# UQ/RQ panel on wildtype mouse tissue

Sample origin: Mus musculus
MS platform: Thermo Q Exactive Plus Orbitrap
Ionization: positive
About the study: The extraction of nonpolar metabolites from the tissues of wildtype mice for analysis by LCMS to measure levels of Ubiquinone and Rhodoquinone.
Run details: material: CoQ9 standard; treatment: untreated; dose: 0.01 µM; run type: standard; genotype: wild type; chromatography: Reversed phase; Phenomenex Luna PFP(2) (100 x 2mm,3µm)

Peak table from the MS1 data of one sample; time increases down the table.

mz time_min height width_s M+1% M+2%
845.6 7.59 8.7e3 6 - -
696.7 7.60 3.9e4 16 49 -
628.5 7.61 2.2e4 13 - -
633.6 7.61 8.7e3 18 50 -
681.5 7.63 3.5e4 31 - -
613.6 7.63 3.2e4 9 - -
659.5 7.63 1.7e4 10 - -
888.8 7.63 9.4e3 5 - -
757.5 7.63 8.6e3 6 - -
615.6 7.64 5.0e4 7 - -
668.6 7.64 4.6e4 2 - -
610.6 7.64 2.6e4 10 - -
657.5 7.64 1.6e4 14 - -
714.7 7.64 1.1e4 12 - -
618.6 7.64 1.1e4 10 - -
877.7 7.64 1.0e4 15 - -
692.5 7.64 9.0e3 12 - -
620.4 7.65 3.9e4 11 - -
646.8 7.65 1.5e4 4 - -
639.6 7.65 1.5e4 14 - -
641.6 7.65 1.3e4 5 - -
667.6 7.67 1.4e4 25 - -
668.6 7.68 4.7e4 2 - -
696.6 7.68 3.8e4 8 - -
656.5 7.68 9.9e3 7 - -
829.6 7.68 8.8e3 5 - -
606.4 7.69 9.0e3 7 - -
668.6 7.72 4.1e4 3 - -
857.7 7.72 2.0e4 9 - -
697.7 7.72 1.9e4 4 - -
662.6 7.72 1.2e4 5 - -
943.7 7.73 1.9e4 11 - -
888.7 7.73 1.2e4 15 - -
959.7 7.73 1.1e4 21 63 -
730.7 7.73 1.1e4 16 - -
975.8 7.73 1.1e4 38 - -
875.6 7.73 8.6e3 6 61 -
872.7 7.74 1.8e4 58 - -
643.5 7.74 8.7e3 14 - -
773.6 7.75 2.2e4 20 - -
